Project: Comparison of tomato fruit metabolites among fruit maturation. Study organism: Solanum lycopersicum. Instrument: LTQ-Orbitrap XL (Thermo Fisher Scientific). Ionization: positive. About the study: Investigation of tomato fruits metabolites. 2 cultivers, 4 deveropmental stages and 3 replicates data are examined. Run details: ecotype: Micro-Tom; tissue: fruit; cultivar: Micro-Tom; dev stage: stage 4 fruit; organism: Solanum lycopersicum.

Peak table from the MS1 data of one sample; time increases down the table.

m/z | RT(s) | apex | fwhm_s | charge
122.096 | 1959 | 6.7e4 | 2395 | -
273.254 | 1981 | 4.1e4 | 33 | -
808.360 | 1985 | 5.1e4 | 11 | 1
195.088 | 1996 | 2.2e5 | 115 | -
625.254 | 2012 | 8.3e4 | 16 | 1
972.428 | 2024 | 1.6e5 | 12 | 1
724.375 | 2028 | 4.0e4 | 14 | 1
235.175 | 2041 | 4.0e4 | 50 | -
625.255 | 2041 | 3.9e4 | 12 | 1
295.274 | 2053 | 8.7e4 | 18 | 1
125.986 | 2069 | 6.8e4 | 2050 | -
167.013 | 2071 | 6.8e4 | 1631 | -
240.196 | 2073 | 4.0e4 | 18 | -
235.176 | 2099 | 4.0e4 | 41 | -
810.376 | 2101 | 8.6e4 | 11 | 1
235.185 | 2101 | 4.2e4 | 32 | 1
195.088 | 2105 | 2.2e5 | 85 | -
235.176 | 2128 | 6.1e4 | 12 | -
235.175 | 2146 | 4.3e4 | 14 | -
235.176 | 2166 | 5.0e4 | 22 | -
404.207 | 2176 | 1.8e5 | 18 | 1
762.211 | 2176 | 6.6e4 | 16 | 1
387.180 | 2178 | 2.1e5 | 18 | 1
432.238 | 2178 | 1.3e5 | 16 | 1
469.309 | 2178 | 7.1e4 | 22 | 1
235.185 | 2184 | 5.1e4 | 85 | -
235.176 | 2184 | 4.8e4 | 32 | -
536.268 | 2190 | 4.5e4 | 26 | 1
195.088 | 2198 | 2.2e5 | 105 | -
235.176 | 2233 | 4.0e4 | 14 | -
214.253 | 2245 | 6.7e4 | 34 | 1
235.175 | 2265 | 4.0e4 | 38 | -
640.318 | 2267 | 7.1e4 | 16 | 1
195.088 | 2279 | 2.1e5 | 51 | -
230.248 | 2293 | 3.8e4 | 22 | -
254.211 | 2301 | 4.4e4 | 18 | -
235.175 | 2319 | 4.8e4 | 46 | -
1118.723 | 2331 | 2.3e5 | 2342 | -
323.306 | 2333 | 1.2e5 | 18 | 1
235.185 | 2335 | 6.1e4 | 65 | -
378.043 | 2335 | 3.8e4 | 16 | -
235.176 | 2340 | 4.3e4 | 50 | -
316.284 | 2344 | 2.4e5 | 20 | 1
195.088 | 2378 | 2.2e5 | 67 | -
235.175 | 2378 | 4.7e4 | 20 | -
299.306 | 2386 | 6.9e4 | 20 | 1
247.118 | 2415 | 1.3e5 | 18 | 1
443.233 | 2417 | 1.3e5 | 22 | 1
235.185 | 2431 | 5.2e4 | 43 | -
235.175 | 2431 | 4.3e4 | 37 | -
195.088 | 2451 | 2.0e5 | 530 | -
432.238 | 2462 | 3.3e5 | 17 | 1
460.269 | 2462 | 1.9e5 | 21 | 1
790.242 | 2464 | 1.0e5 | 19 | 1
213.149 | 2474 | 4.2e4 | 42 | -
235.176 | 2477 | 4.2e4 | 23 | -
235.175 | 2509 | 4.5e4 | 10 | -
443.233 | 2511 | 2.2e5 | 26 | 1
235.186 | 2520 | 4.2e4 | 8 | -
378.044 | 2536 | 4.0e4 | 51 | -
235.177 | 2554 | 1.1e5 | 14 | -
609.264 | 2554 | 4.0e4 | 24 | -
141.959 | 2576 | 9.5e4 | 2524 | -
235.185 | 2576 | 4.8e4 | 44 | -
278.248 | 2576 | 4.4e4 | 14 | -
235.174 | 2576 | 3.8e4 | 51 | -
415.211 | 2592 | 9.1e4 | 62 | 1
235.176 | 2630 | 4.6e4 | 32 | -
478.293 | 2633 | 6.1e4 | 14 | 1
435.274 | 2635 | 5.1e4 | 18 | 1
520.340 | 2651 | 8.5e4 | 16 | 1
616.177 | 2669 | 5.2e4 | 32 | -
478.293 | 2683 | 4.0e4 | 14 | -
327.337 | 2693 | 4.9e4 | 18 | 1
235.176 | 2697 | 4.1e4 | 20 | -
520.340 | 2701 | 1.0e5 | 16 | 1
102.091 | 2703 | 3.5e5 | 18 | -
1120.729 | 2713 | 5.7e4 | 1780 | -
1119.726 | 2730 | 1.6e5 | 2250 | -
608.268 | 2730 | 1.4e5 | 1833 | -
605.249 | 2736 | 6.3e4 | 1422 | -
280.263 | 2766 | 4.7e4 | 28 | -
235.184 | 2768 | 9.5e4 | 18 | -
350.305 | 2774 | 4.5e4 | 22 | 1
1101.696 | 2776 | 2.4e5 | 2754 | -
454.293 | 2778 | 5.1e4 | 16 | -
235.187 | 2792 | 4.6e4 | 16 | 1
235.174 | 2792 | 4.5e4 | 30 | -
235.176 | 2796 | 4.9e4 | 32 | -
496.340 | 2800 | 1.6e5 | 16 | 1
182.985 | 2800 | 1.1e5 | 2580 | -
433.258 | 2813 | 1.2e5 | 36 | 1
235.175 | 2817 | 4.0e4 | 26 | -
226.217 | 2833 | 1.4e5 | 20 | 1
1103.703 | 2847 | 6.0e4 | 2568 | -
235.175 | 2873 | 5.6e4 | 34 | -
235.174 | 2873 | 4.3e4 | 28 | -
235.185 | 2875 | 5.1e4 | 43 | -
235.175 | 2908 | 4.2e4 | 26 | -
102.091 | 2912 | 3.4e5 | 12 | -
102.091 | 2926 | 3.6e5 | 18 | -
235.176 | 2926 | 6.9e4 | 16 | -
1102.699 | 2938 | 1.6e5 | 2753 | -
102.091 | 2940 | 3.6e5 | 10 | -
195.088 | 2940 | 1.7e5 | 943 | -
237.187 | 2948 | 4.9e4 | 2370 | -
235.185 | 2950 | 5.2e4 | 32 | -
102.091 | 2972 | 3.6e5 | 20 | -
102.091 | 2998 | 3.6e5 | 32 | -
235.175 | 3020 | 4.8e4 | 12 | -
102.091 | 3022 | 3.4e5 | 16 | -
147.031 | 3036 | 1.1e5 | 2520 | -
102.091 | 3040 | 3.5e5 | 8 | -
102.091 | 3046 | 3.3e5 | 8 | -
235.175 | 3052 | 4.4e4 | 38 | -
235.176 | 3054 | 5.4e4 | 20 | -
235.185 | 3060 | 5.3e4 | 50 | -
102.091 | 3062 | 3.4e5 | 28 | -
247.118 | 3064 | 1.4e5 | 18 | 1
682.401 | 3064 | 1.4e5 | 20 | 1
372.347 | 3068 | 5.8e4 | 20 | 1
355.284 | 3068 | 4.6e4 | 28 | 1
102.091 | 3081 | 3.2e5 | 10 | -
124.015 | 3085 | 5.9e4 | 2516 | -
113.964 | 3085 | 5.2e4 | 2359 | -
235.185 | 3085 | 4.4e4 | 36 | -
235.175 | 3119 | 4.0e4 | 63 | -
235.186 | 3119 | 4.0e4 | 41 | -
149.023 | 3143 | 3.9e4 | 81 | -
102.091 | 3151 | 3.4e5 | 51 | -
389.112 | 3155 | 4.1e4 | 22 | 1
766.531 | 3157 | 4.4e4 | 30 | 1
722.505 | 3159 | 5.3e4 | 30 | 1
710.396 | 3165 | 4.3e4 | 18 | 1
678.479 | 3167 | 5.8e4 | 32 | 1
634.452 | 3171 | 5.3e4 | 34 | 1
102.091 | 3173 | 3.2e5 | 20 | -
732.547 | 3177 | 8.7e4 | 30 | 1
590.426 | 3183 | 4.4e4 | 30 | 1
688.520 | 3185 | 1.6e5 | 30 | 1
644.494 | 3191 | 2.6e5 | 29 | 1
235.175 | 3191 | 4.4e4 | 25 | -
102.091 | 3195 | 3.3e5 | 53 | -
600.468 | 3199 | 3.3e5 | 31 | 1
512.416 | 3208 | 3.5e5 | 35 | 1
468.389 | 3216 | 3.5e5 | 31 | 1
235.185 | 3216 | 4.8e4 | 61 | -
451.363 | 3216 | 4.2e4 | 31 | 1
239.149 | 3218 | 5.0e4 | 32 | -
283.175 | 3222 | 5.0e4 | 31 | -
424.363 | 3224 | 3.0e5 | 32 | 1
407.337 | 3224 | 6.8e4 | 30 | -
380.337 | 3230 | 1.2e5 | 36 | 1
363.310 | 3230 | 1.1e5 | 30 | -
336.311 | 3230 | 5.7e4 | 38 | 1
319.284 | 3230 | 5.1e4 | 34 | 1
151.096 | 3230 | 4.9e4 | 40 | -
195.123 | 3234 | 5.6e4 | 38 | -
504.324 | 3250 | 5.1e4 | 30 | 1
102.091 | 3254 | 3.1e5 | 20 | -
487.297 | 3254 | 5.7e4 | 26 | 1
102.091 | 3265 | 3.1e5 | 31 | -
235.176 | 3265 | 5.8e4 | 9 | -
242.248 | 3289 | 4.6e4 | 24 | 1
425.366 | 3291 | 3.8e4 | 39 | -
407.337 | 3295 | 5.5e4 | 31 | 1
235.175 | 3295 | 4.5e4 | 42 | -
724.411 | 3298 | 3.0e5 | 19 | 1
247.118 | 3298 | 6.3e4 | 21 | -
363.310 | 3300 | 1.3e5 | 27 | -
380.337 | 3302 | 1.1e5 | 29 | 1
336.311 | 3306 | 8.1e4 | 29 | 1
319.284 | 3308 | 1.1e5 | 29 | -
132.004 | 3308 | 8.5e4 | 2284 | -
275.258 | 3308 | 4.4e4 | 32 | 1
327.271 | 3310 | 4.8e4 | 349 | -
254.248 | 3322 | 1.0e5 | 24 | 1
235.185 | 3322 | 5.1e4 | 62 | -
235.175 | 3344 | 4.2e4 | 44 | -
242.248 | 3354 | 3.8e4 | 22 | -
790.589 | 3362 | 1.0e5 | 36 | 1
336.326 | 3362 | 1.0e5 | 35 | 1
235.175 | 3364 | 5.3e4 | 31 | -
746.562 | 3370 | 3.2e5 | 33 | 1
704.543 | 3372 | 4.2e4 | 39 | -
368.316 | 3378 | 5.8e4 | 32 | 1
685.510 | 3380 | 4.8e4 | 34 | 1
641.483 | 3387 | 6.0e4 | 43 | -
597.457 | 3398 | 9.0e4 | 38 | -
679.439 | 3398 | 4.4e4 | 49 | 1
415.254 | 3399 | 4.0e4 | 36 | 1
635.413 | 3408 | 6.8e4 | 44 | 1
553.431 | 3416 | 1.1e5 | 39 | -
327.201 | 3416 | 1.0e5 | 37 | -
263.237 | 3416 | 8.5e4 | 20 | 1
591.387 | 3416 | 7.1e4 | 52 | -
371.228 | 3416 | 6.0e4 | 37 | 1
154.990 | 3418 | 4.5e4 | 1692 | -
235.176 | 3421 | 4.1e4 | 29 | -
509.405 | 3423 | 1.2e5 | 39 | -
547.360 | 3428 | 6.7e4 | 47 | -
235.184 | 3428 | 6.1e4 | 36 | -
102.091 | 3430 | 2.7e5 | 24 | -
465.378 | 3431 | 1.3e5 | 39 | 1
283.175 | 3435 | 1.4e5 | 41 | -
503.334 | 3435 | 5.8e4 | 47 | -
239.149 | 3437 | 1.4e5 | 38 | -
466.410 | 3439 | 4.6e4 | 33 | 1
421.352 | 3441 | 2.1e5 | 39 | 1
173.030 | 3441 | 4.2e4 | 1262 | -
459.308 | 3446 | 5.0e4 | 41 | -
336.326 | 3448 | 2.6e5 | 26 | 1
422.384 | 3450 | 6.0e4 | 36 | 1
195.123 | 3454 | 1.7e5 | 42 | -
415.282 | 3456 | 4.0e4 | 42 | -
151.097 | 3462 | 1.6e5 | 41 | -
350.326 | 3464 | 2.2e5 | 35 | 1
333.300 | 3464 | 1.7e5 | 37 | 1
378.358 | 3464 | 4.8e4 | 37 | 1
102.091 | 3469 | 2.6e5 | 16 | -
107.070 | 3475 | 5.1e4 | 41 | -
268.263 | 3479 | 1.4e5 | 24 | 1
235.185 | 3485 | 4.5e4 | 53 | -
235.185 | 3511 | 5.3e4 | 26 | -
235.176 | 3511 | 4.4e4 | 14 | -
102.091 | 3519 | 2.6e5 | 80 | -
235.175 | 3527 | 4.1e4 | 36 | -
804.604 | 3543 | 8.8e4 | 46 | -
760.578 | 3571 | 2.3e5 | 46 | 1
655.499 | 3578 | 5.6e4 | 46 | -
102.091 | 3600 | 2.4e5 | 42 | -
611.473 | 3611 | 6.7e4 | 46 | -
463.130 | 3614 | 1.0e5 | 21 | 1
649.429 | 3614 | 5.2e4 | 46 | 1
371.228 | 3614 | 5.0e4 | 51 | 1
445.120 | 3614 | 4.7e4 | 21 | 1
327.201 | 3617 | 9.2e4 | 46 | 1
561.376 | 3617 | 5.5e4 | 55 | -
567.447 | 3623 | 8.6e4 | 46 | 1
605.402 | 3624 | 5.9e4 | 55 | 1
586.480 | 3626 | 5.3e4 | 46 | -
523.420 | 3636 | 9.1e4 | 47 | -
542.453 | 3636 | 5.3e4 | 42 | -
517.350 | 3644 | 5.8e4 | 54 | -
283.175 | 3645 | 1.3e5 | 56 | -
479.394 | 3645 | 1.1e5 | 48 | 1
350.258 | 3647 | 5.7e4 | 22 | 2
375.249 | 3647 | 4.3e4 | 25 | 1
235.175 | 3647 | 4.0e4 | 36 | -
205.633 | 3649 | 9.4e4 | 27 | 2
234.132 | 3649 | 7.4e4 | 23 | 2
435.306 | 3649 | 5.7e4 | 23 | 1
415.237 | 3649 | 4.5e4 | 27 | 1
358.244 | 3649 | 4.0e4 | 18 | 2
430.201 | 3649 | 3.8e4 | 25 | 1
102.091 | 3651 | 2.2e5 | 34 | -
331.284 | 3651 | 7.9e4 | 22 | 1
313.274 | 3651 | 6.6e4 | 25 | 1
416.275 | 3651 | 5.9e4 | 23 | 1
213.619 | 3651 | 3.9e4 | 25 | -
401.248 | 3653 | 5.8e4 | 25 | 1
395.255 | 3653 | 4.4e4 | 23 | 1
218.157 | 3653 | 4.2e4 | 27 | 2
188.000 | 3653 | 4.1e4 | 25 | -
239.149 | 3660 | 1.2e5 | 57 | -
473.324 | 3662 | 5.0e4 | 50 | 1
235.184 | 3666 | 4.3e4 | 76 | -
435.368 | 3667 | 1.7e5 | 50 | 1
436.400 | 3667 | 6.4e4 | 46 | -
102.091 | 3673 | 2.4e5 | 47 | -
195.123 | 3677 | 1.5e5 | 56 | 1
365.345 | 3678 | 4.0e4 | 49 | -
429.298 | 3678 | 3.8e4 | 45 | 1
391.342 | 3680 | 3.4e5 | 49 | 1
347.315 | 3680 | 1.5e5 | 47 | -
392.373 | 3680 | 4.4e4 | 45 | 1
151.096 | 3682 | 1.5e5 | 52 | -
282.286 | 3688 | 5.8e4 | 23 | 1
282.273 | 3688 | 5.7e4 | 21 | -
282.270 | 3688 | 3.8e4 | 20 | -
265.253 | 3690 | 1.2e5 | 23 | 1
247.242 | 3690 | 6.4e4 | 23 | -
364.342 | 3692 | 2.0e5 | 47 | -
282.289 | 3692 | 4.2e4 | 18 | 1
390.313 | 3695 | 7.5e4 | 28 | -
107.070 | 3710 | 5.4e4 | 46 | -
372.347 | 3714 | 1.3e5 | 26 | -
235.175 | 3714 | 4.4e4 | 69 | -
102.091 | 3722 | 2.4e5 | 74 | -
270.279 | 3728 | 5.2e4 | 25 | 1
515.421 | 3770 | 5.9e4 | 22 | 1
235.185 | 3788 | 5.5e4 | 34 | -
354.337 | 3798 | 6.9e4 | 26 | 1
235.175 | 3802 | 4.3e4 | 16 | -
102.091 | 3804 | 1.9e5 | 31 | -
235.175 | 3825 | 4.8e4 | 24 | -
102.091 | 3858 | 1.9e5 | 42 | -
235.185 | 3858 | 5.8e4 | 22 | -
102.091 | 3881 | 1.8e5 | 376 | -
414.358 | 3911 | 7.9e4 | 44 | -
235.175 | 3915 | 3.9e4 | 64 | -
110.020 | 3935 | 3.9e4 | 1284 | -
235.185 | 3951 | 4.8e4 | 28 | 1
527.384 | 3969 | 5.2e4 | 35 | -
517.400 | 3971 | 5.3e4 | 35 | -
513.405 | 3973 | 1.7e5 | 32 | 1
561.390 | 3975 | 5.3e4 | 33 | 1
545.395 | 3975 | 4.8e4 | 35 | 1
235.185 | 3996 | 5.5e4 | 14 | -
235.176 | 3996 | 4.2e4 | 9 | -
871.479 | 3999 | 6.3e4 | 17 | 1
682.363 | 3999 | 5.0e4 | 17 | 1
379.156 | 4000 | 5.3e4 | 21 | -
387.142 | 4000 | 4.8e4 | 17 | 1
235.185 | 4009 | 5.2e4 | 45 | -
284.295 | 4011 | 2.4e5 | 23 | 1
551.853 | 4013 | 4.1e4 | 664 | -
541.281 | 4023 | 8.4e4 | 1362 | -
371.101 | 4029 | 5.9e4 | 26 | 1
554.176 | 4031 | 5.5e4 | 22 | 1
235.175 | 4039 | 5.3e4 | 30 | -
219.648 | 4058 | 1.8e5 | 41 | 2
378.791 | 4060 | 1.5e5 | 28 | 2
463.337 | 4060 | 1.3e5 | 34 | -
227.634 | 4060 | 1.0e5 | 34 | -
199.135 | 4060 | 6.4e4 | 38 | 2
249.148 | 4062 | 8.8e4 | 32 | 2
267.268 | 4062 | 6.7e4 | 34 | 1
1125.684 | 4062 | 6.3e4 | 35 | -
423.286 | 4064 | 1.5e5 | 30 | 1
387.275 | 4064 | 9.1e4 | 22 | 2
744.583 | 4064 | 6.7e4 | 18 | 2
427.290 | 4064 | 4.3e4 | 39 | -
785.599 | 4064 | 3.9e4 | 24 | 1
741.582 | 4066 | 2.2e5 | 22 | 1
565.429 | 4066 | 2.2e5 | 18 | 2
761.588 | 4066 | 2.1e5 | 22 | 1
770.535 | 4066 | 2.0e5 | 22 | 1
248.148 | 4066 | 1.7e5 | 38 | 2
370.300 | 4066 | 1.6e5 | 28 | 2
444.306 | 4066 | 1.1e5 | 36 | 1
736.598 | 4066 | 7.8e4 | 18 | 2
653.590 | 4066 | 6.2e4 | 30 | 1
376.342 | 4066 | 6.1e4 | 22 | 1
285.279 | 4066 | 4.4e4 | 30 | 1
378.289 | 4067 | 3.7e5 | 26 | -
1123.678 | 4067 | 2.6e5 | 43 | 1
549.454 | 4067 | 2.0e5 | 18 | 2
188.000 | 4067 | 9.0e4 | 38 | -
801.576 | 4067 | 8.4e4 | 26 | 1
232.173 | 4067 | 8.1e4 | 41 | -
403.280 | 4067 | 7.4e4 | 34 | 1
453.253 | 4067 | 6.6e4 | 39 | -
781.595 | 4067 | 4.1e4 | 24 | 1
742.636 | 4067 | 4.1e4 | 20 | 1
429.279 | 4069 | 6.0e4 | 39 | -
458.232 | 4069 | 5.9e4 | 38 | 1
240.161 | 4069 | 4.3e4 | 41 | 2
443.268 | 4071 | 7.9e4 | 41 | -
384.347 | 4071 | 6.6e4 | 30 | 1
338.342 | 4073 | 4.8e4 | 41 | 1
546.278 | 4080 | 9.0e4 | 1315 | -
310.310 | 4084 | 5.2e4 | 25 | 1
535.271 | 4127 | 7.3e4 | 1090 | -
546.613 | 4133 | 4.6e4 | 920 | -
545.944 | 4181 | 1.1e5 | 1818 | -
235.184 | 4207 | 4.9e4 | 64 | -
235.175 | 4207 | 3.8e4 | 20 | -
124.015 | 4219 | 5.0e4 | 761 | -
235.176 | 4241 | 3.8e4 | 16 | -
551.351 | 4263 | 7.0e4 | 1657 | -
540.612 | 4265 | 2.3e5 | 1581 | -
442.389 | 4271 | 7.3e4 | 40 | -
540.947 | 4283 | 1.9e5 | 1492 | -
534.937 | 4293 | 8.5e4 | 1098 | -
235.176 | 4313 | 5.1e4 | 37 | -
235.184 | 4313 | 4.2e4 | 18 | -
235.184 | 4373 | 3.9e4 | 25 | -
235.175 | 4385 | 3.9e4 | 31 | -
279.159 | 4505 | 4.2e4 | 32 | 1
391.284 | 4513 | 3.4e5 | 28 | 1
149.023 | 4513 | 1.0e5 | 30 | 1
236.184 | 4525 | 3.3e5 | 348 | -
111.020 | 4577 | 5.2e4 | 1138 | -
470.420 | 4587 | 1.4e5 | 24 | 1
235.184 | 4680 | 3.9e4 | 60 | -
399.347 | 4726 | 6.3e4 | 81 | 1
284.018 | 4763 | 6.1e4 | 835 | -
282.021 | 4793 | 6.0e4 | 824 | -
144.982 | 4812 | 1.4e5 | 363 | -
517.350 | 4926 | 4.0e4 | 593 | -
503.334 | 4928 | 4.3e4 | 614 | -
427.378 | 4973 | 6.1e4 | 20 | 1
561.376 | 4975 | 4.1e4 | 567 | 1
547.361 | 4979 | 4.6e4 | 535 | -
144.982 | 4995 | 2.3e5 | 49 | -
144.982 | 5030 | 2.2e5 | 18 | 1
146.980 | 5050 | 1.3e5 | 310 | -
144.982 | 5052 | 2.7e5 | 14 | -
591.387 | 5088 | 4.6e4 | 667 | -
